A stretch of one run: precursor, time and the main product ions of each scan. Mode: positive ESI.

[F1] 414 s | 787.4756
STRONG, 30-100%: 325.2716, 405.2261
MEDIUM, 10-30%: 146.0911, 177.1137, 199.1204, 221.1386, 284.2725, 303.2919, 311.2925, 312.3011, 320.3218, 321.3166, 326.2749, 406.2351
WEAK, 0-10%: 283.2614, 322.3103, 407.2329, 701.3914

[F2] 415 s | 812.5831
STRONG, 30-100%: 307.2602, 427.2108, 795.5475, 812.5718
MEDIUM, 10-30%: 107.0851, 177.1144, 308.2696, 428.2222, 429.2081, 796.5518
WEAK, 0-10%: 133.0887, 142.9355, 328.1690, 428.2724, 555.4036, 622.8275, 718.0701, 729.4847

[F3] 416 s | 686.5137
STRONG, 30-100%: 133.0878, 177.1142, 227.1981, 255.2318, 283.2605, 303.2857, 669.4764
MEDIUM, 10-30%: 102.0677, 155.1077, 168.1086, 212.1486, 256.2325, 269.2460, 311.2924, 336.8698, 362.7911, 493.8098, 670.4803

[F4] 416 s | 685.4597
STRONG, 30-100%: 685.4511
WEAK, 0-10%: 146.0920, 177.1146, 190.1188, 193.0771, 243.1195, 255.2300, 283.2631, 303.2811, 308.2702, 359.2363, 587.3410, 637.5853, 664.4662, 665.4703, 666.4570, 669.4783, 670.4728

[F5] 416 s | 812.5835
STRONG, 30-100%: 307.2605, 427.2104, 796.5513, 812.5747
MEDIUM, 10-30%: 133.0841, 145.0850, 221.1441, 283.2625, 289.2464, 308.2687, 428.2107, 429.2178, 447.3402, 457.3403, 795.5412
WEAK, 0-10%: 284.2725, 375.2101, 483.1146

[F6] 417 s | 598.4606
STRONG, 30-100%: 255.2322, 581.4255, 598.4528
MEDIUM, 10-30%: 256.2336, 283.2627, 582.4302
WEAK, 0-10%: 133.0859, 144.0756, 177.1119, 178.1139, 257.2386, 265.1622, 284.2645, 387.3082, 517.3716, 518.3744, 537.4113, 583.4385

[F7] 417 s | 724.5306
STRONG, 30-100%: 307.2613, 707.4909, 708.5012, 724.5204
MEDIUM, 10-30%: 133.0835, 177.1107, 190.1198, 644.4831
WEAK, 0-10%: 95.0856, 137.1046, 189.1118, 221.1387, 269.1808, 283.1773, 308.2641, 311.2959, 339.2444, 721.9908

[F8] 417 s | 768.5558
STRONG, 30-100%: 751.5203, 752.5269, 768.5464
MEDIUM, 10-30%: 307.2651, 308.2642, 311.2959, 427.2130
WEAK, 0-10%: 95.0869, 109.1026, 133.0888, 147.1093, 265.1658, 330.2142, 383.2504, 428.2167, 566.8806, 753.5355, 764.7554

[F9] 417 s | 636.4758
STRONG, 30-100%: 307.2631, 619.4399
MEDIUM, 10-30%: 283.2617, 308.2677, 407.3152, 620.4451, 621.4440, 636.4695
WEAK, 0-10%: 133.0848, 133.1252, 145.0848, 189.1129, 221.1412, 251.1483, 284.2684, 311.3058, 368.2455, 558.4485

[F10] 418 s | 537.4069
STRONG, 30-100%: 255.2314
MEDIUM, 10-30%: 133.0872, 256.2342
WEAK, 0-10%: 109.1066, 141.1135, 143.1051, 171.1369, 177.1129, 193.1932, 199.1689, 254.7501, 255.2708, 265.1610, 286.1844, 428.2229, 439.2074, 534.8180, 537.4009

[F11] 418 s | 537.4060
STRONG, 30-100%: 255.2323
MEDIUM, 10-30%: 133.0850, 256.2347
WEAK, 0-10%: 84.9265, 141.1144, 162.9953, 171.1434, 177.1099, 199.1719, 251.1677, 257.2446, 300.2645, 309.2763, 327.1939, 387.3046, 421.1920, 493.3861, 537.4036

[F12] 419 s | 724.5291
STRONG, 30-100%: 307.2646, 707.4932, 708.4977, 724.5199
MEDIUM, 10-30%: 177.1129, 308.2666, 311.2937, 709.4988
WEAK, 0-10%: 111.1178, 133.0866, 134.0928, 298.1624, 364.2090, 366.2151, 387.2635, 427.2145, 489.0722, 721.4792

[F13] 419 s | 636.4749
STRONG, 30-100%: 307.2637, 619.4426, 620.4464, 636.4705
MEDIUM, 10-30%: 308.2645, 426.3288, 621.4500, 633.4236
WEAK, 0-10%: 133.0848, 137.1327, 145.0861, 219.1320, 249.1395, 270.7949, 317.9495, 563.6716, 622.4576, 634.4249

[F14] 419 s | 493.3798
STRONG, 30-100%: 255.2316
MEDIUM, 10-30%: 256.2353, 257.2398
WEAK, 0-10%: 163.9943, 177.1089, 194.9853, 221.1319, 227.1952, 239.0941, 285.1899, 309.2743, 359.2140, 392.2198, 428.2214, 449.3546, 450.3648, 454.1742, 485.8194

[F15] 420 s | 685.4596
STRONG, 30-100%: 685.4493
WEAK, 0-10%: 177.1192, 263.1384, 283.2701, 293.1584, 305.1658, 309.1889, 309.2804, 312.1972, 323.1891, 373.2105, 405.2141, 414.6528, 452.4388, 477.2336, 605.4360, 665.4736, 669.4883

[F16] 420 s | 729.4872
STRONG, 30-100%: 133.0846, 283.2604, 284.2690, 307.2643, 309.2765, 311.2939, 318.7581, 427.2116, 449.2407, 709.5010, 713.5063, 726.5305
MEDIUM, 10-30%: 145.0836, 177.1078, 255.1311, 387.1029, 431.2318, 446.9034

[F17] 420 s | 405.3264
STRONG, 30-100%: 255.2322, 325.2721
MEDIUM, 10-30%: 256.2352
WEAK, 0-10%: 95.0870, 123.1152, 177.0427, 180.0980, 189.0212, 195.1248, 227.2091, 257.2391, 303.2966, 326.2749, 327.2440, 327.2792

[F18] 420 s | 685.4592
STRONG, 30-100%: 685.4506
WEAK, 0-10%: 133.0860, 146.0911, 177.1123, 188.1039, 219.1230, 221.1343, 236.1489, 283.2643, 303.2816, 308.2627, 331.2050, 405.2157, 477.2281, 556.9932, 665.4878, 669.4810, 682.4957

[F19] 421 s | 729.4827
STRONG, 30-100%: 729.4750
MEDIUM, 10-30%: 133.0860, 283.2644, 311.2964
WEAK, 0-10%: 115.0735, 177.1097, 178.1210, 265.1614, 284.2646, 307.2696, 312.2963, 383.2801, 445.0600, 521.2474, 709.4935, 713.5058, 726.5226, 727.7401

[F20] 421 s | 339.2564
STRONG, 30-100%: 99.9478, 249.2305, 307.2603, 321.1338, 337.1059

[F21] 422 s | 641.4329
STRONG, 30-100%: 102.0676, 133.0831, 144.0758, 177.1116, 187.0910, 267.2762, 287.1642, 309.1892, 309.2779, 311.2935, 321.7326, 347.7021, 348.0024, 353.2104, 392.2049, 420.2586, 430.9223, 601.7484

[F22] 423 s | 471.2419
STRONG, 30-100%: 471.2373
WEAK, 0-10%: 102.0657, 139.0484, 177.1062, 193.0700, 255.1565, 271.1929, 309.2848, 311.2880, 345.2077, 370.3016, 389.2704, 391.2725, 392.2770, 392.3764, 393.3806, 469.1012, 469.2091

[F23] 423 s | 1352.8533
STRONG, 30-100%: 364.3423, 369.2972, 444.2991, 449.2542, 811.5283, 913.4666
MEDIUM, 10-30%: 347.3138, 365.3453, 445.3033, 450.2567, 812.5327, 817.5445, 818.5488, 908.5093, 909.5081, 914.4691, 915.4656, 1352.8351

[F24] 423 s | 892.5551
STRONG, 30-100%: 369.2980, 449.2546
MEDIUM, 10-30%: 370.3012, 450.2574, 471.2367
WEAK, 0-10%: 347.3137, 364.3432, 365.3430, 371.3049, 403.2715, 444.2924, 445.2993, 451.2552, 465.2246, 811.5231, 812.5319, 813.5345, 817.5445

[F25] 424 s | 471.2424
STRONG, 30-100%: 471.2358
MEDIUM, 10-30%: 391.2829, 392.3753
WEAK, 0-10%: 142.9373, 152.0598, 173.0262, 239.2292, 283.2645, 284.2633, 291.1794, 303.2238, 309.2740, 369.2977, 391.3505, 403.1667, 451.2467, 452.2440, 469.2103

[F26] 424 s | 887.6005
STRONG, 30-100%: 347.3140, 364.3409, 369.2970, 444.2993, 449.2554
MEDIUM, 10-30%: 365.3434, 445.3020, 811.5283
WEAK, 0-10%: 133.0836, 151.0956, 309.2805, 348.3210, 366.3490, 370.3008, 385.2665, 427.2751, 465.2271, 871.6031

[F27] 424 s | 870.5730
STRONG, 30-100%: 347.3145, 364.3411, 365.3452, 369.2988, 444.2980, 449.2553
MEDIUM, 10-30%: 133.0866, 348.3178, 370.2907, 427.2723, 445.3012, 446.2903
WEAK, 0-10%: 108.0872, 111.0653, 151.0959, 311.2974, 773.7045, 867.5723

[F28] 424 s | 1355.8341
STRONG, 30-100%: 364.3428, 369.2981, 449.2544, 817.5448, 913.4670
MEDIUM, 10-30%: 347.3164, 365.3446, 370.3004, 444.2983, 450.2580, 471.2372, 811.5303, 812.5311, 818.5473, 914.4707, 915.4648, 1353.3320, 1353.8357

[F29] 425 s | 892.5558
STRONG, 30-100%: 369.2970, 449.2537
MEDIUM, 10-30%: 370.2995, 450.2562, 471.2362
WEAK, 0-10%: 315.2199, 347.3112, 348.3126, 364.3433, 365.3478, 385.2628, 444.3023, 445.3047, 451.2564, 465.2199, 811.5285, 812.5360, 817.5398

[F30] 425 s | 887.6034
STRONG, 30-100%: 347.3154, 364.3424, 369.2965, 444.2983, 449.2525
MEDIUM, 10-30%: 151.0962, 309.2796, 348.3211, 365.3434, 427.2680, 445.3012, 446.3000, 811.5362
WEAK, 0-10%: 133.0866, 450.2568, 465.2223, 812.5304, 871.5942

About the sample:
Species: Homo sapiens
Acquired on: maXis
Preparation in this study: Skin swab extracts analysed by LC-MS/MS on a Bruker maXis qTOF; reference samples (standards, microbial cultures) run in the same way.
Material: skin swab
Data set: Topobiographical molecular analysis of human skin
